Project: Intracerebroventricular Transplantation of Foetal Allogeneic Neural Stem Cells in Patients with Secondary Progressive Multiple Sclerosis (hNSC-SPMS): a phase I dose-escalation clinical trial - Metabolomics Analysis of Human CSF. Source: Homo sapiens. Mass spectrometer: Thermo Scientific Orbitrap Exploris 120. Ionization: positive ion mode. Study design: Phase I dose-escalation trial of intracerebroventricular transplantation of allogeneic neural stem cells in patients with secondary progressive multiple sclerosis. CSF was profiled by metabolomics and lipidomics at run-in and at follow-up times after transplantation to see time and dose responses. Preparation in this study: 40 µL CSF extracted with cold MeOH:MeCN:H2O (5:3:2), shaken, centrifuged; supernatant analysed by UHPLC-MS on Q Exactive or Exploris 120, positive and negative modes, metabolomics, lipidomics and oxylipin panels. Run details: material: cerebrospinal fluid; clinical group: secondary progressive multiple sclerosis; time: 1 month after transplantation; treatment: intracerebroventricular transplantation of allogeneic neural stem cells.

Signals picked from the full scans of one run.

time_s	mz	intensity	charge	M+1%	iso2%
2	138.4800	1.9e5	-	-	-
2	138.9802	7.9e4	-	-	-
2	163.9650	6.9e4	-	-	-
2	78.5002	7.4e4	-	-	-
2	102.5088	6.8e4	-	-	-
2	99.5141	1.4e5	-	-	-
2	138.9954	4.9e4	-	-	-
3	74.0964	6.1e5	-	-	-
3	120.0268	5.5e4	-	-	-
3	457.1714	4.8e4	-	-	-
3	286.8919	6.8e4	-	-	-
3	142.9912	5.1e4	-	-	-
3	89.0084	4.6e5	-	-	-
3	91.5048	2.4e5	-	-	-
3	115.9642	2.4e5	-	-	-
3	143.9589	1.4e5	-	-	-
3	170.4879	8.2e4	-	-	-
3	246.8624	7.0e4	-	-	-
3	300.9204	5.1e4	-	-	-
3	113.0294	9.8e4	-	-	-
3	87.5058	9.6e4	-	-	-
3	234.1319	9.1e4	-	-	-
3	185.1172	7.4e4	-	-	-
3	184.9892	6.2e4	-	-	-
3	132.9749	5.1e4	-	-	-
3	128.0194	5.0e4	-	-	-
4	126.9721	3.5e5	-	-	-
4	328.9155	2.4e5	-	-	-
4	105.0164	1.3e5	-	-	-
4	235.9598	6.5e4	-	-	-
4	98.5226	6.3e4	-	-	-
4	120.0270	5.4e4	-	-	-
4	119.0295	1.9e5	-	-	-
4	331.9152	1.8e5	-	-	-
4	264.8729	1.2e5	-	-	-
4	181.9959	9.1e4	-	-	-
4	119.5356	7.3e4	-	-	-
4	301.9046	6.2e4	-	-	-
4	91.0088	5.3e4	-	-	-
4	345.9308	4.8e4	-	-	-
4	257.2669	4.8e4	-	-	-
4	285.8935	1.8e5	-	-	-
4	143.9589	1.4e5	-	-	-
4	99.5155	1.2e5	-	-	-
4	86.5056	1.0e5	-	-	-
4	72.9371	6.9e4	-	-	-
4	306.8947	5.5e4	-	-	-
4	163.9838	5.4e4	-	-	-
4	249.9573	5.2e4	-	-	-
5	113.0295	1.0e5	-	-	-
5	171.1016	6.0e4	-	-	-
5	185.1536	5.6e4	-	-	-
5	277.9047	5.1e4	-	-	-
5	170.1176	5.1e4	-	-	-
5	122.9639	5.3e4	-	-	-
5	288.8924	4.7e4	-	-	-
5	77.5004	6.4e4	-	-	-
5	130.0864	6.1e4	-	-	-
5	113.0348	5.5e4	-	-	-
5	611.1687	5.3e4	-	-	-
5	118.0864	7.5e5	-	-	-
5	143.9629	5.8e4	-	-	-
5	282.2510	4.7e4	-	-	-
6	115.9642	2.2e5	-	-	-
6	141.9950	6.5e4	-	-	-
6	241.1799	4.9e4	-	-	-
6	390.1116	4.9e4	-	-	-
6	300.0552	5.9e4	-	-	-
6	184.9855	5.7e5	-	-	-
6	129.0911	4.9e4	-	-	-
7	223.0328	4.9e4	-	-	-
7	103.5092	6.4e4	-	-	-
7	126.9873	5.6e4	-	-	-
7	88.0232	5.2e4	-	-	-
7	107.0199	2.7e5	-	-	-
8	119.0294	1.4e5	-	-	-
8	112.5197	7.8e4	-	-	-
8	281.0514	5.4e4	-	-	-
8	150.0142	5.3e4	-	-	-
8	98.0160	1.2e5	-	-	-
8	556.1735	7.2e4	-	-	-
8	78.5003	6.6e4	-	-	-
8	187.1328	5.2e4	-	-	-
8	166.0862	4.9e4	-	-	-
8	111.0442	4.8e4	-	-	-
9	102.1279	1.9e5	-	-	-
9	130.9047	5.3e4	-	-	-
9	141.0547	5.2e4	-	-	-
9	538.1502	5.2e4	-	-	-
9	115.0504	4.7e4	-	-	-
9	229.1798	5.6e4	-	-	-
9	110.5417	7.5e4	-	-	-
9	197.1537	5.4e4	-	-	-
9	201.9725	5.3e4	-	-	-
10	112.5194	5.7e4	-	-	-
10	283.2268	5.1e4	-	-	-
10	415.0371	5.0e4	-	-	-
11	184.9855	4.5e5	-	-	-
11	476.3220	1.3e5	-	-	-
11	98.0161	1.1e5	-	-	-
